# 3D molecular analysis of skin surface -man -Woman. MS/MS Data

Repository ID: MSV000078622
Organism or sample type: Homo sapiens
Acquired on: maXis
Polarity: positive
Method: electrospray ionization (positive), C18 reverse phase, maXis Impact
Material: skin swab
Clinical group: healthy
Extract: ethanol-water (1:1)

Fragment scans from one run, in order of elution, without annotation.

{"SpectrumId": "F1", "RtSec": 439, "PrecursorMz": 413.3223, "mz": [129.0596,131.0844,183.1194,192.0876,195.0393,195.1339,205.0545,227.0650,264.1473,282.6963,291.2363,311.3018,348.2878,365.1651,391.2612,411.2978,411.3628,413.3248], "intensity": [20,20,16,25,14,18,13,11,19,15,17,22,25,16,26,37,17,100]}

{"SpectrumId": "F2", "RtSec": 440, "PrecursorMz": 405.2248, "mz": [139.1530,146.9460,147.9514,188.0348,239.1429,246.0495,246.8901,251.1868,325.2678,326.2696,326.3074,336.2876,336.3132,365.1536,382.6713,397.1411,402.3900,405.2215], "intensity": [6,8,7,6,6,7,7,6,100,22,7,6,7,6,7,7,6,12]}

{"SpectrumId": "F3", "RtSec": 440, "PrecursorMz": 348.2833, "mz": [133.0835,186.0152,197.2078,235.1310,248.7292,248.8642,279.1568,289.2560,333.2989,336.2402,343.3208,348.2863], "intensity": [13,2,12,14,7,14,4,10,13,9,4,100]}

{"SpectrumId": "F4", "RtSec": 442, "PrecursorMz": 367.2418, "mz": [93.0665,128.9762,153.1384,201.1463,210.1968,244.1555,269.0222,286.1743,293.7148,294.9406,301.1495,324.3193,338.2255,344.9830,354.1144,365.1364,365.2113,367.2464], "intensity": [5,5,6,4,4,5,5,4,6,4,5,5,5,4,4,45,6,100]}

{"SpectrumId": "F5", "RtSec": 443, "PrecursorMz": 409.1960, "mz": [175.8803,217.1118,240.2434,274.1883,279.2306,326.1967,346.1447,358.6759,367.2465,369.2504,385.1796,387.1626,387.2762,391.2265,406.9551,407.2724,407.3120,407.3688], "intensity": [31,30,24,24,28,39,23,27,100,36,36,23,41,31,40,24,28,30]}

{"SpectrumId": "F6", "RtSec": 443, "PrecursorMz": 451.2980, "mz": [138.0427,219.1489,291.1757,341.1822,353.2722,369.1969,369.2979,370.3054,385.2382,394.2676,409.2015,413.3341,414.3247,431.3386,432.3244,449.2915,449.3779,451.3040], "intensity": [14,14,10,14,10,10,11,17,10,10,15,10,10,13,10,12,11,100]}

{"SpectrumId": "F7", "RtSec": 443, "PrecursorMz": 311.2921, "mz": [107.0869,113.1368,121.1118,139.0055,184.1770,195.1398,227.2393,230.2193,258.7188,266.3195,268.2914,270.6994,273.1840,275.2736,292.2397,295.2312,309.1039,309.1362], "intensity": [42,57,80,52,63,46,64,72,57,54,56,57,47,100,58,40,54,48]}

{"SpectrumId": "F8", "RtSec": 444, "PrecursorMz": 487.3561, "mz": [151.1128,177.0194,183.1247,203.0756,218.7774,237.2170,295.1984,313.2054,314.2120,392.1631,408.2321,421.1906,422.1836,430.1454,467.1774,471.3510,484.2281,487.3572], "intensity": [5,5,4,5,4,4,6,8,4,4,4,15,8,6,5,4,5,100]}

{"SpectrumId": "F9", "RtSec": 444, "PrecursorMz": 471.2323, "mz": [112.0341,142.9390,178.0218,183.0762,213.2081,216.1534,222.9360,224.1561,237.1434,313.2179,345.1597,391.2808,400.2807,409.1978,453.3305,456.3145,469.3042,471.2351], "intensity": [7,6,7,6,6,6,8,6,7,8,7,6,6,6,6,7,8,100]}

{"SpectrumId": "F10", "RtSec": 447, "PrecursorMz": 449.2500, "mz": [190.1700,243.0403,251.8469,254.8851,311.3123,315.9048,316.9493,351.2736,367.0202,369.2977,370.3002,371.3103,409.1976,424.2103,432.3616,439.2838,446.7952,449.2533], "intensity": [6,6,7,8,9,6,7,7,6,100,33,7,11,6,6,9,9,20]}

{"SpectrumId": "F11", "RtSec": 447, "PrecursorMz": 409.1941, "mz": [154.1770,158.9283,171.0519,250.1410,265.0088,289.9238,295.2346,335.2525,341.1784,367.2414,369.2618,373.3155,381.2094,384.6797,387.2565,407.3245,409.2000], "intensity": [8,2,4,10,7,10,6,10,8,10,8,5,7,7,6,8,100]}

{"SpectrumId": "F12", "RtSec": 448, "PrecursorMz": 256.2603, "mz": [125.0885,149.1279,175.9829,176.0014,183.1193,191.9937,215.0313,237.1894], "intensity": [57,53,100,22,64,69,45,93]}

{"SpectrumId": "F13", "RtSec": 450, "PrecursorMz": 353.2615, "mz": [99.0660,101.0308,149.1033,195.1030,239.2350,245.2257,295.2816,300.2856,305.2414,313.2985,313.8590,314.3034,317.2850,331.3057,332.3041,350.1953,351.1905,351.2738], "intensity": [70,52,44,42,40,36,38,50,92,100,46,63,48,45,63,48,36,57]}

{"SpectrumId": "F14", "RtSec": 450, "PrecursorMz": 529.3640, "mz": [217.1052,246.1866,265.9582,288.1701,321.2574,355.2378,369.2990,395.2311,460.3107,471.2251,491.3619,526.3364,526.8374,527.2448,527.3082,527.3372,527.4733,529.3660], "intensity": [19,18,16,17,17,14,16,15,18,15,16,53,57,19,26,17,15,100]}

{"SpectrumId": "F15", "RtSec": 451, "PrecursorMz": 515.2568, "mz": [95.0543,124.1440,135.0791,142.9386,151.0368,163.0262,163.0796,185.0823,404.2560,411.3002,416.2748,428.6642,482.3107,482.8235,483.2950,512.3015,513.3512,515.2617], "intensity": [5,4,4,5,4,4,4,6,5,5,5,4,19,11,5,5,5,100]}

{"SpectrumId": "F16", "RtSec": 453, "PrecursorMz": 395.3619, "mz": [102.9647,112.0911,123.1152,142.9421,144.0914,171.0100,171.1219,173.1273,191.2471,216.0043,233.2274,237.0699,243.1299,247.2530,352.3594,368.3478,393.2045,395.3658], "intensity": [19,22,19,23,18,21,19,25,31,19,19,27,21,17,18,20,18,100]}

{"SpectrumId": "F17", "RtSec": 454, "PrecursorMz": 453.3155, "mz": [188.1030,212.1602,231.1287,259.1282,259.2051,291.1716,295.1827,353.2452,394.1600,396.0273,402.8372,416.2718,416.7657,417.2854,422.9805,445.7725,451.3027,453.3172], "intensity": [6,4,4,6,5,5,5,4,5,5,4,5,5,4,6,4,32,100]}

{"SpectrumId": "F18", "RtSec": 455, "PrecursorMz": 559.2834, "mz": [109.0751,142.9410,195.0559,203.8136,238.1159,239.2444,247.0464,314.2790,356.0864,383.3021,389.2754,411.3060,439.3416,448.0320,455.3342,479.4005,557.3437,559.2891], "intensity": [7,12,5,6,6,7,6,5,6,6,7,6,5,6,7,6,6,100]}

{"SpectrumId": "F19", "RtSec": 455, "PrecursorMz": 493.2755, "mz": [137.1295,167.9679,177.1174,267.1965,268.3038,273.3018,313.1228,313.2939,335.2918,353.2564,358.8409,375.2053,413.3197,414.3251,414.3997,453.3050,453.3389,460.7895], "intensity": [9,11,14,10,11,14,9,16,14,10,11,17,100,18,12,10,18,13]}

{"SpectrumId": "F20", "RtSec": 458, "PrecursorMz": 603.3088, "mz": [107.8669,129.8638,133.0907,142.9379,146.1103,159.1166,195.0552,283.1195,287.1550,289.9273,303.2307,435.3715,483.3564,489.7325,499.3582,523.4214,524.4214,603.3148], "intensity": [4,4,4,9,4,4,4,5,4,4,4,5,16,5,4,6,7,100]}

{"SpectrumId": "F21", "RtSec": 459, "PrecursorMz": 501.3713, "mz": [107.0910,145.0081,187.8142,191.0906,226.9505,227.1704,294.9373,313.2785,325.2592,328.2849,363.2666,422.1960,423.3295,450.2644,465.3262,499.2303,499.3593,501.3769], "intensity": [21,14,15,21,18,13,14,15,16,11,12,12,18,15,14,12,17,100]}

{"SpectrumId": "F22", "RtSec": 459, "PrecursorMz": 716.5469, "mz": [265.1612,323.8500,347.2566,350.2151,484.0803,607.5504,636.3072,647.3490,648.3458,649.3345,649.3820,675.4028,690.7427,691.0906,699.5375,704.7482,713.4197,716.5466], "intensity": [61,64,72,81,58,59,76,66,100,96,69,59,62,62,84,66,66,72]}

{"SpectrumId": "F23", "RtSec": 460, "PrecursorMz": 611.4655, "mz": [109.1085,127.1517,177.1156,197.2230,199.9819,255.2377,329.3049,366.1324,397.2446,415.2571,421.3289,429.1928,439.3544,513.3586,563.0466,577.3182,595.6190,599.7501], "intensity": [56,57,63,67,54,70,59,62,63,100,63,65,63,56,68,78,64,73]}

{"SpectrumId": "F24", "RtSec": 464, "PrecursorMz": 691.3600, "mz": [142.9428,155.0822,231.0435,237.0694,239.0791,261.1083,283.1157,347.2588,375.2082,415.2705,571.0544,571.4127,572.4233,582.9828,587.1470,611.4066,611.4742,691.3659], "intensity": [6,8,7,7,13,6,7,7,6,10,11,32,14,7,6,8,11,100]}

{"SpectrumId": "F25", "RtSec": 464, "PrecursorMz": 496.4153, "mz": [103.0776,167.0660,177.1161,180.0134,226.9515,265.1698,283.1685,284.1666,285.2803,311.2654,329.3111,331.3124,359.2853,373.2025,396.2206,479.3922,494.3290,496.4225], "intensity": [15,13,29,14,15,14,29,12,27,12,13,13,15,13,14,100,14,19]}

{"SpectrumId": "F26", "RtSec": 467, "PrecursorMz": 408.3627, "mz": [133.0928,172.1519,173.1378,189.8845,195.1258,299.2766,312.1307,329.3130,338.2983,346.0666,363.0157,369.3523,370.3499,391.3422,392.3524,394.3343,406.2643,406.3165], "intensity": [22,23,33,26,40,27,34,31,33,25,31,63,29,100,65,22,24,25]}

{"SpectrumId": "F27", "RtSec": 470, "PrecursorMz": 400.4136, "mz": [101.0570,129.0889,171.1409,277.7320,281.1055,293.2845,296.2848,339.0562,352.3891,358.2982,364.3970,364.7999,365.3893,380.3973,382.4087,385.3311,398.2722,400.4141], "intensity": [9,9,35,7,10,10,8,11,9,9,8,8,9,10,20,8,8,100]}

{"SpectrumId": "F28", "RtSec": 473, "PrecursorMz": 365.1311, "mz": [115.1329,145.8379,158.9655,226.9521,243.1045,274.9094,319.9100,325.1752,336.6666,363.2896,365.1337], "intensity": [7,3,7,7,4,9,6,4,3,5,100]}

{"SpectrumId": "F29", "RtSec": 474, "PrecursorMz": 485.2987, "mz": [165.0246,246.9084,329.1967,339.2939,347.2442,388.8863,393.2788,450.2923,450.3895,469.3401,477.9726,478.3056,480.9526,482.7864,483.3037,483.3517,483.3923,485.3017], "intensity": [5,4,5,4,4,6,5,5,5,6,5,5,4,4,4,4,4,100]}

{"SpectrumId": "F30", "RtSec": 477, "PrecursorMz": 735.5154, "mz": [226.9447,307.1221,309.9609,362.9241,365.1309,366.1409,423.3200,473.2927,485.2574,618.8298,650.9379,657.3315,668.6469,669.3933,672.4284,672.8066,733.2054,733.5084], "intensity": [23,25,32,26,100,57,23,24,22,31,23,25,33,23,28,24,33,23]}
